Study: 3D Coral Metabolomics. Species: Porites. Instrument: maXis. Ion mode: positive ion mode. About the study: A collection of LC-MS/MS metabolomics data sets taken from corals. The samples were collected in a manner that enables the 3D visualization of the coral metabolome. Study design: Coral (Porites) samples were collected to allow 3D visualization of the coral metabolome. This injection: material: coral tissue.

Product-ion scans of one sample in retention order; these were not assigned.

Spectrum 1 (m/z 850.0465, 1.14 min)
picco 808.000: 100.0
picco 741.800: 18.7
picco 676.954: 16.1
picco 801.542: 14.8
picco 805.227: 13.7
picco 319.132: 13.5
picco 809.997: 13.2
picco 808.989: 12.7
picco 385.236: 12.4
picco 344.826: 11.3

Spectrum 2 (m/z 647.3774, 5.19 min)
picco 335.181: 100.0
picco 337.105: 36.3
picco 336.180: 33.1
picco 277.175: 28.3
picco 332.197: 20.0
picco 375.206: 19.5
picco 278.181: 16.1
picco 319.189: 16.0
picco 333.198: 15.3
picco 331.184: 14.5

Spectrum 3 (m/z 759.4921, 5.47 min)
picco 391.243: 100.0
picco 377.229: 54.5
picco 407.245: 52.1
picco 389.223: 51.9
picco 392.242: 36.7
picco 393.246: 29.5
picco 405.253: 28.7
picco 376.210: 28.3
picco 403.201: 24.3
picco 415.241: 24.3

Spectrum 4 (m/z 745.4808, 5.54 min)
picco 391.244: 100.0
picco 377.227: 83.1
picco 392.242: 43.7
picco 373.196: 26.6
picco 378.232: 24.7
picco 381.197: 22.4
picco 374.194: 21.5
picco 375.211: 18.8
picco 389.224: 17.4
picco 357.200: 14.3

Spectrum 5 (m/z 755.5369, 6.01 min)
picco 389.261: 100.0
picco 387.211: 34.2
picco 390.268: 24.7
picco 390.229: 24.5
picco 417.263: 18.7
picco 391.239: 18.2
picco 419.254: 17.4
picco 359.221: 15.7
picco 386.234: 12.5
picco 385.232: 12.3

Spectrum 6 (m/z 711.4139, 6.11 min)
picco 359.214: 100.0
picco 375.182: 47.8
picco 373.235: 41.7
picco 376.188: 35.7
picco 389.262: 25.9
picco 393.187: 25.5
picco 367.143: 24.2
picco 365.221: 23.0
picco 227.051: 21.1
picco 374.239: 21.1

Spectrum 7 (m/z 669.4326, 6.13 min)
picco 359.215: 100.0
picco 337.096: 39.2
picco 361.226: 38.2
picco 360.221: 31.1
picco 383.220: 20.3
picco 333.197: 20.0
picco 393.233: 19.4
picco 389.284: 18.2
picco 357.203: 17.7
picco 373.232: 17.5

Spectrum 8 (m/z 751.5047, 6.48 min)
picco 387.249: 100.0
picco 388.248: 29.5
picco 389.226: 20.9
picco 389.255: 13.2
picco 317.202: 8.5
picco 371.216: 7.3
picco 411.212: 7.1
picco 367.216: 7.0
picco 451.246: 6.2
picco 653.422: 5.8

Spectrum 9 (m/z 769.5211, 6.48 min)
picco 387.247: 100.0
picco 389.260: 34.3
picco 388.253: 28.1
picco 389.219: 24.5
picco 409.215: 22.4
picco 385.213: 14.4
picco 390.258: 12.4
picco 393.189: 11.8
picco 405.260: 11.5
picco 375.255: 11.0

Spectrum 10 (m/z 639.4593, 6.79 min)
picco 343.221: 100.0
picco 319.221: 85.6
picco 344.222: 59.5
picco 341.203: 50.1
picco 359.323: 24.7
picco 320.219: 20.2
picco 319.163: 16.6
picco 77.029: 14.8
picco 331.046: 14.6
picco 343.283: 14.3

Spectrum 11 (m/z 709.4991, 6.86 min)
picco 413.263: 100.0
picco 414.267: 29.1
picco 415.279: 25.0
picco 319.217: 19.4
picco 417.292: 10.0
picco 341.212: 7.9
picco 411.245: 7.6
picco 416.254: 7.2
picco 413.161: 7.1
picco 389.199: 7.0

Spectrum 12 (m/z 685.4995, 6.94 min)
picco 371.254: 100.0
picco 389.264: 62.6
picco 319.219: 43.8
picco 372.258: 29.5
picco 390.268: 10.6
picco 320.223: 8.3
picco 373.255: 6.8
picco 391.277: 5.8

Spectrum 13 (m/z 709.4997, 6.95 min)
picco 371.257: 100.0
picco 389.263: 63.9
picco 343.219: 53.9
picco 372.255: 17.6
picco 393.239: 14.5
picco 390.278: 12.9
picco 341.198: 11.9
picco 349.261: 11.6
picco 411.238: 10.3
picco 344.219: 8.0

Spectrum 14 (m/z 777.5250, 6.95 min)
picco 393.236: 100.0
picco 411.245: 87.0
picco 389.262: 41.1
picco 413.261: 38.5
picco 371.252: 37.1
picco 415.276: 35.1
picco 412.250: 34.8
picco 349.273: 19.5
picco 394.241: 19.3
picco 409.234: 15.2

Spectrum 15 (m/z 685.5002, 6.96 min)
picco 371.253: 100.0
picco 389.263: 49.0
picco 372.257: 42.3
picco 319.222: 23.3
picco 390.265: 21.1
picco 320.219: 8.4
picco 337.110: 5.4
picco 391.262: 4.7
picco 373.257: 4.5
picco 484.187: 4.1

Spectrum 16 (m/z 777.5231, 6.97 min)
picco 393.234: 100.0
picco 411.248: 79.0
picco 371.252: 34.4
picco 389.265: 31.9
picco 415.280: 26.5
picco 412.247: 23.1
picco 395.241: 19.3
picco 394.241: 17.9
picco 413.264: 14.8
picco 409.218: 12.7

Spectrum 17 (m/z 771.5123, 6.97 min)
picco 405.232: 100.0
picco 349.271: 33.0
picco 406.232: 29.0
picco 341.270: 24.4
picco 389.264: 22.7
picco 403.279: 21.7
picco 403.235: 20.5
picco 371.247: 20.1
picco 423.247: 18.5
picco 387.217: 17.4

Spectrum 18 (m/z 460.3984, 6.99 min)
picco 460.400: 100.0
picco 319.214: 15.0
picco 133.093: 11.4
picco 425.258: 10.4
picco 109.082: 10.1
picco 405.216: 9.9
picco 100.101: 9.8
picco 99.105: 9.5
picco 249.220: 9.5
picco 338.111: 9.3

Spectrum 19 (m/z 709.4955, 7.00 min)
picco 371.251: 100.0
picco 343.224: 56.4
picco 389.266: 55.2
picco 390.270: 47.6
picco 365.215: 28.5
picco 415.279: 25.7
picco 342.196: 25.5
picco 372.257: 24.5
picco 413.259: 24.3
picco 339.120: 23.5

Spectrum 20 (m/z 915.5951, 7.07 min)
picco 469.294: 100.0
picco 470.293: 49.3
picco 464.345: 22.6
picco 429.294: 13.3
picco 471.332: 10.8
picco 471.300: 8.8
picco 571.218: 8.6
picco 431.314: 8.1
picco 531.258: 7.6
picco 312.038: 7.2

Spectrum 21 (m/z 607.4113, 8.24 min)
picco 607.409: 100.0
picco 515.352: 7.3
picco 516.353: 7.2
picco 337.100: 6.5
picco 605.410: 6.1
picco 468.309: 4.6
picco 163.046: 4.5
picco 501.318: 4.3
picco 381.294: 4.2
picco 453.281: 4.2

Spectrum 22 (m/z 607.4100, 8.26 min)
picco 607.411: 100.0
picco 501.334: 20.8
picco 175.072: 14.8
picco 515.342: 14.6
picco 200.113: 14.2
picco 486.345: 14.2
picco 227.172: 14.0
picco 215.176: 13.8
picco 224.013: 13.4
picco 258.148: 13.4

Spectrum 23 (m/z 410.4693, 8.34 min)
picco 410.470: 100.0
picco 97.086: 12.3
picco 282.144: 12.3
picco 167.136: 12.2
picco 237.158: 11.8
picco 390.164: 11.8
picco 186.212: 11.6
picco 251.043: 11.2
picco 196.112: 10.8
picco 210.028: 10.5

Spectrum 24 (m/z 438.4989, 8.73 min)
picco 438.500: 100.0
picco 364.758: 11.7
picco 133.049: 11.3
picco 341.288: 10.8
picco 343.188: 10.2
picco 122.045: 10.0
picco 91.046: 9.8
picco 256.108: 9.8
picco 190.156: 9.5
picco 112.984: 9.3

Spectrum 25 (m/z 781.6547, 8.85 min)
picco 437.319: 100.0
picco 367.317: 38.6
picco 438.321: 24.6
picco 368.308: 18.9
picco 241.090: 14.4
picco 354.740: 14.0
picco 438.424: 14.0
picco 389.167: 13.8
picco 147.050: 13.5
picco 579.260: 13.3

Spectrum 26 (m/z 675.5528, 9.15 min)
picco 349.270: 100.0
picco 256.808: 14.1
picco 350.269: 12.7
picco 351.258: 11.3
picco 352.815: 9.1
picco 399.203: 8.8
picco 203.184: 8.4
picco 325.154: 8.4
picco 358.148: 8.4
picco 505.199: 8.0

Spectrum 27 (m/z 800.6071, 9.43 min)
picco 800.597: 100.0
picco 104.093: 19.8
picco 132.091: 18.9
picco 377.296: 14.6
picco 485.281: 11.0
picco 139.066: 9.9
picco 328.944: 9.6
picco 344.763: 9.6
picco 206.885: 9.0
picco 442.294: 9.0

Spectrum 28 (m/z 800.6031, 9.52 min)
picco 800.601: 100.0
picco 140.065: 16.4
picco 555.521: 15.9
picco 356.285: 15.7
picco 403.181: 14.9
picco 631.446: 14.5
picco 228.995: 14.2
picco 360.017: 14.2
picco 371.245: 14.2
picco 173.112: 14.0

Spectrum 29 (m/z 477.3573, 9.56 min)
picco 184.887: 100.0
picco 87.967: 68.7
picco 190.131: 61.7
picco 301.305: 59.1
picco 128.052: 57.4
picco 365.164: 54.8
picco 168.021: 53.9
picco 195.965: 53.9
picco 219.178: 52.2
picco 309.787: 49.6

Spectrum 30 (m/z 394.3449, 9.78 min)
picco 394.342: 100.0
picco 134.086: 44.0
picco 322.248: 27.9
picco 135.089: 25.9
picco 155.069: 17.5
picco 323.254: 17.3
picco 329.120: 16.0
picco 169.076: 15.5
picco 298.159: 15.3
picco 268.167: 14.6

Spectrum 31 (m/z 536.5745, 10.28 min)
picco 536.578: 100.0
picco 282.277: 25.6
picco 213.006: 19.6
picco 180.148: 18.8
picco 327.223: 18.3
picco 98.909: 18.0
picco 281.284: 18.0
picco 371.176: 17.7
picco 95.075: 17.2
picco 209.067: 17.0

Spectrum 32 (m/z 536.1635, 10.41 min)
picco 299.059: 100.0
picco 281.050: 36.2
picco 300.056: 33.1
picco 284.286: 30.9
picco 344.976: 23.8
picco 167.044: 22.6
picco 283.279: 21.1
picco 120.085: 15.5
picco 97.089: 15.3
picco 168.051: 14.7

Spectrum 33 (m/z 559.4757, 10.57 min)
picco 559.480: 100.0
picco 503.141: 24.8
picco 300.286: 23.1
picco 228.198: 22.8
picco 175.032: 22.1
picco 147.004: 21.8
picco 261.853: 21.8
picco 327.154: 21.8
picco 96.912: 21.4
picco 100.103: 21.4

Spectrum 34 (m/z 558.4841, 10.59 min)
picco 558.482: 100.0
picco 193.075: 17.5
picco 223.083: 15.5
picco 357.205: 13.5
picco 165.063: 13.3
picco 198.854: 13.3
picco 267.117: 13.3
picco 82.933: 13.1
picco 99.030: 13.1
picco 272.981: 12.9

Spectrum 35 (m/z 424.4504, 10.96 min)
picco 424.451: 100.0
picco 200.190: 29.7
picco 256.260: 25.6
picco 219.075: 14.5
picco 114.084: 13.7
picco 191.015: 13.5
picco 228.223: 12.9
picco 284.291: 12.3
picco 102.078: 11.9
picco 152.989: 11.7

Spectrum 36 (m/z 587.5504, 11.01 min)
picco 587.550: 100.0
picco 585.483: 18.9
picco 174.050: 17.2
picco 299.108: 16.1
picco 335.255: 15.5
picco 191.040: 14.2
picco 281.127: 14.2
picco 104.993: 14.0
picco 218.928: 13.8
picco 270.278: 13.3

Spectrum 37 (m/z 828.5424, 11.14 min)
picco 166.090: 100.0
picco 165.103: 47.2
picco 168.103: 12.3
picco 167.089: 11.9
picco 124.073: 11.5
picco 685.466: 8.9
picco 164.086: 8.0
picco 163.088: 7.0
picco 164.107: 6.6
picco 165.069: 6.6

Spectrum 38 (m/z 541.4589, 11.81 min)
picco 541.456: 100.0
picco 162.986: 19.3
picco 283.275: 17.5
picco 216.941: 17.3
picco 124.076: 14.8
picco 153.036: 13.4
picco 240.242: 12.8
picco 207.114: 12.6
picco 175.032: 12.1
picco 291.127: 12.1

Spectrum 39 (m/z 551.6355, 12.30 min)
picco 203.026: 100.0
picco 130.996: 98.5
picco 218.916: 98.5
picco 123.100: 95.4
picco 197.079: 95.4
picco 225.874: 93.9
picco 144.179: 92.4
picco 240.119: 92.4
picco 195.089: 90.9
picco 161.004: 89.4

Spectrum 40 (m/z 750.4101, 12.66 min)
picco 709.383: 100.0
picco 710.387: 64.1
picco 711.382: 41.9
picco 712.402: 32.9
picco 140.065: 15.4
picco 603.690: 14.4
picco 710.223: 14.2
picco 713.401: 14.2
picco 686.437: 13.6
picco 255.003: 13.4

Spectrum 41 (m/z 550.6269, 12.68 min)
picco 550.631: 100.0
picco 147.008: 14.7
picco 254.051: 14.7
picco 173.076: 12.5
picco 220.953: 12.5
picco 253.896: 12.5
picco 447.241: 12.5
picco 82.924: 12.1
picco 479.344: 12.1
picco 481.239: 12.1

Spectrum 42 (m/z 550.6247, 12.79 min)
picco 550.628: 100.0
picco 233.019: 18.0
picco 508.533: 17.2
picco 232.061: 16.8
picco 147.021: 15.4
picco 103.990: 14.6
picco 190.016: 13.7
picco 368.986: 13.7
picco 139.087: 13.3
picco 168.988: 13.1

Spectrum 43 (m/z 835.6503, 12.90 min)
picco 835.650: 100.0
picco 233.948: 21.3
picco 216.918: 20.4
picco 233.052: 19.8
picco 269.953: 19.4
picco 614.036: 19.4
picco 270.973: 19.1
picco 537.456: 19.1
picco 198.947: 18.2
picco 147.001: 17.9

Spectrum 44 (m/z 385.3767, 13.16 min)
picco 324.322: 100.0
picco 107.075: 13.4
picco 325.326: 13.4
picco 255.129: 11.9
picco 179.101: 11.3
picco 239.121: 10.9
picco 323.315: 10.9
picco 157.095: 10.6
picco 76.039: 10.3
picco 325.396: 10.1
